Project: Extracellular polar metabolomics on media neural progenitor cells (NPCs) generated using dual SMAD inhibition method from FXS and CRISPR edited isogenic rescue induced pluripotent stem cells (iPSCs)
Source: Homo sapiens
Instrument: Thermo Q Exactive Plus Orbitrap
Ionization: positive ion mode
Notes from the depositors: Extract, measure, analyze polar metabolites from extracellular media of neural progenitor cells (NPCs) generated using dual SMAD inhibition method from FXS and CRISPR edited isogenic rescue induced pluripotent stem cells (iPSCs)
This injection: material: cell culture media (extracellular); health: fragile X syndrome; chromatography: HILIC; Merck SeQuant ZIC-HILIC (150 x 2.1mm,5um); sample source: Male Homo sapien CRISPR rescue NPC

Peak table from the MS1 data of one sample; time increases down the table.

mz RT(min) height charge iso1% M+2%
131.082 4.67 9.1e4 - - -
246.098 4.67 8.0e4 - - -
265.111 4.67 7.7e4 - - -
230.102 4.67 7.2e4 - - -
176.875 4.67 7.0e4 - - -
145.985 4.67 6.3e4 - - -
111.055 4.70 3.8e5 - - -
122.071 4.70 2.1e5 - - -
183.113 4.70 2.0e5 - - -
194.092 4.70 1.6e5 - - -
178.133 4.70 1.3e5 - - -
120.102 4.70 1.1e5 - - -
173.092 4.70 1.1e5 - - -
165.066 4.70 9.2e4 - - -
208.133 4.70 8.4e4 - - -
186.123 4.72 4.3e5 - - -
214.064 4.72 3.9e5 - - -
237.090 4.72 3.4e5 - - -
118.091 4.72 1.5e5 - - -
119.084 4.72 9.7e4 - - -
117.066 4.72 8.8e4 - - -
116.090 4.72 8.5e4 - - -
198.149 4.72 8.2e4 - - -
222.111 4.72 8.1e4 - - -
207.124 4.72 7.0e4 - - -
239.248 4.72 6.9e4 - - -
586.291 4.72 6.6e4 - - -
97.029 4.72 6.1e4 - - -
85.076 4.75 2.8e5 - - -
182.081 4.75 1.7e5 - - -
120.090 4.75 1.5e5 - - -
218.138 4.75 1.2e5 - - -
168.149 4.75 1.0e5 - - -
126.091 4.75 8.4e4 - - -
128.090 4.75 8.2e4 - - -
120.075 4.77 4.2e5 - - -
283.122 4.77 3.1e5 - - -
120.074 4.77 1.8e5 - - -
144.138 4.77 1.7e5 - - -
199.107 4.77 1.7e5 - - -
175.119 4.77 1.4e5 - - -
236.072 4.77 1.2e5 - - -
209.095 4.77 1.1e5 - - -
142.105 4.77 1.0e5 - - -
136.076 4.77 9.8e4 - - -
167.101 4.77 8.2e4 - - -
188.068 4.79 2.0e5 - - -
333.168 4.79 1.8e5 - - -
280.121 4.79 1.5e5 - - -
166.064 4.79 1.3e5 - - -
189.113 4.79 9.9e4 - - -
180.088 4.79 9.9e4 - - -
310.114 4.79 7.5e4 - - -
190.107 4.82 3.2e5 - - -
208.144 4.82 2.6e5 - - -
133.097 4.82 2.3e5 - - -
93.070 4.82 2.1e5 - - -
251.054 4.82 1.9e5 - - -
518.213 4.82 1.9e5 - - -
298.114 4.82 1.7e5 - - -
310.128 4.82 1.7e5 - - -
154.086 4.82 1.4e5 - - -
546.487 4.82 1.4e5 - - -
127.050 4.82 1.4e5 - - -
270.108 4.82 1.4e5 - - -
193.133 4.82 1.3e5 - - -
186.076 4.82 1.0e5 - - -
355.368 4.82 1.0e5 - - -
121.078 4.84 4.0e5 - - -
167.083 4.84 3.6e5 - - -
268.132 4.84 2.8e5 - - -
192.102 4.84 2.6e5 - - -
117.102 4.84 2.5e5 - - -
137.059 4.84 2.1e5 - - -
122.096 4.84 2.0e5 - - -
102.047 4.84 1.7e5 - - -
119.073 4.84 1.7e5 - - -
316.189 4.84 1.6e5 - - -
163.086 4.84 1.4e5 - - -
77.039 4.84 1.4e5 - - -
193.094 4.84 1.2e5 - - -
191.186 4.84 1.0e5 - - -
313.176 4.84 1.0e5 - - -
200.058 4.84 9.4e4 - - -
248.170 4.84 8.3e4 - - -
445.164 4.84 7.6e4 - - -
350.120 4.84 6.5e4 - - -
207.112 4.86 2.7e5 - - -
244.063 4.86 2.5e5 - - -
212.106 4.86 1.9e5 - - -
369.111 4.86 1.7e5 - - -
121.065 4.86 1.5e5 - - -
397.110 4.86 1.3e5 - - -
154.053 4.86 1.0e5 - - -
257.113 4.86 9.3e4 - - -
130.050 4.86 8.2e4 - - -
257.149 4.86 8.1e4 - - -
132.081 4.86 7.2e4 - - -
169.133 4.86 7.0e4 - - -
179.129 4.86 6.4e4 - - -
105.070 4.89 4.7e5 - - -
274.107 4.89 2.9e5 - - -
244.097 4.89 2.7e5 - - -
114.055 4.89 2.5e5 - - -
252.048 4.89 2.1e5 - - -
148.075 4.89 1.6e5 - - -
98.060 4.89 1.5e5 - - -
120.095 4.89 1.4e5 - - -
166.106 4.89 1.1e5 - - -
275.110 4.89 1.1e5 - - -
278.247 4.89 1.0e5 - - -
365.206 4.89 9.7e4 - - -
164.082 4.89 9.6e4 - - -
261.121 4.89 9.3e4 - - -
225.144 4.89 8.6e4 - - -
161.071 4.89 7.9e4 - - -
154.050 4.89 7.5e4 - - -
276.136 4.89 7.1e4 - - -
316.136 4.91 2.8e5 - - -
158.081 4.91 2.4e5 - - -
187.108 4.91 2.2e5 - - -
120.091 4.91 1.6e5 - - -
255.155 4.91 1.6e5 - - -
284.196 4.91 1.4e5 - - -
229.154 4.91 1.3e5 - - -
105.074 4.91 1.1e5 - - -
608.384 4.91 1.0e5 - - -
421.173 4.91 6.6e4 - - -
70.066 4.94 3.2e5 - - -
143.039 4.94 1.6e5 - - -
372.318 4.94 1.5e5 - - -
178.086 4.94 1.4e5 - - -
178.072 4.94 1.3e5 - - -
279.159 4.94 1.1e5 - - -
335.110 4.94 9.0e4 - - -
110.060 4.96 3.7e5 - - -
145.097 4.96 2.8e5 - - -
198.123 4.96 1.5e5 - - -
196.108 4.96 8.1e4 - - -
184.144 4.96 8.0e4 - - -
109.076 4.98 3.0e5 - - -
230.117 4.98 2.6e5 - - -
232.040 4.98 2.1e5 - - -
167.093 4.98 1.7e5 - - -
275.103 4.98 1.1e5 - - -
124.041 4.98 1.1e5 - - -
265.121 4.98 1.0e5 - - -
228.101 4.98 9.7e4 - - -
133.086 4.98 9.0e4 - - -
187.144 4.98 8.4e4 - - -
240.152 4.98 7.3e4 - - -
225.123 4.98 7.1e4 - - -
186.221 4.98 6.1e4 - - -
148.087 5.01 1.2e5 - - -
170.064 5.01 8.9e4 - - -
112.112 5.01 7.6e4 - - -
203.139 5.01 6.2e4 - - -
386.238 5.01 6.1e4 - - -
82.066 5.01 6.0e4 - - -
88.112 5.03 4.1e5 - - -
149.128 5.03 1.0e5 - - -
112.076 5.03 9.3e4 - - -
96.064 5.03 8.1e4 - - -
159.028 5.06 1.9e5 - - -
171.076 5.06 1.1e5 - - -
147.055 5.06 7.8e4 - - -
134.071 5.06 7.0e4 - - -
119.086 5.06 7.0e4 - - -
106.053 5.06 6.1e4 - - -
89.079 5.08 3.5e5 - - -
128.954 5.08 1.1e5 - - -
452.880 5.08 7.0e4 - - -
139.018 5.10 2.8e5 - - -
163.098 5.10 1.5e5 - - -
184.181 5.10 1.2e5 - - -
207.017 5.10 8.8e4 - - -
368.424 5.10 8.4e4 - - -
182.092 5.10 7.5e4 - - -
162.112 5.13 3.3e5 - - -
170.129 5.13 1.6e5 - - -
222.112 5.13 1.5e5 - - -
167.118 5.13 1.2e5 - - -
381.079 5.13 9.1e4 - - -
250.080 5.13 8.7e4 - - -
139.086 5.15 2.9e5 - - -
146.165 5.15 2.7e5 - - -
164.067 5.15 2.3e5 - - -
89.108 5.15 2.1e5 - - -
97.992 5.15 1.9e5 - - -
211.107 5.15 1.8e5 - - -
117.139 5.15 1.3e5 - - -
184.108 5.15 1.3e5 - - -
416.373 5.15 1.1e5 - - -
253.085 5.17 4.7e5 - - -
114.111 5.17 2.8e5 - - -
155.081 5.17 2.6e5 - - -
102.092 5.17 2.6e5 - - -
120.102 5.17 2.1e5 - - -
142.097 5.17 1.9e5 - - -
162.102 5.17 1.8e5 - - -
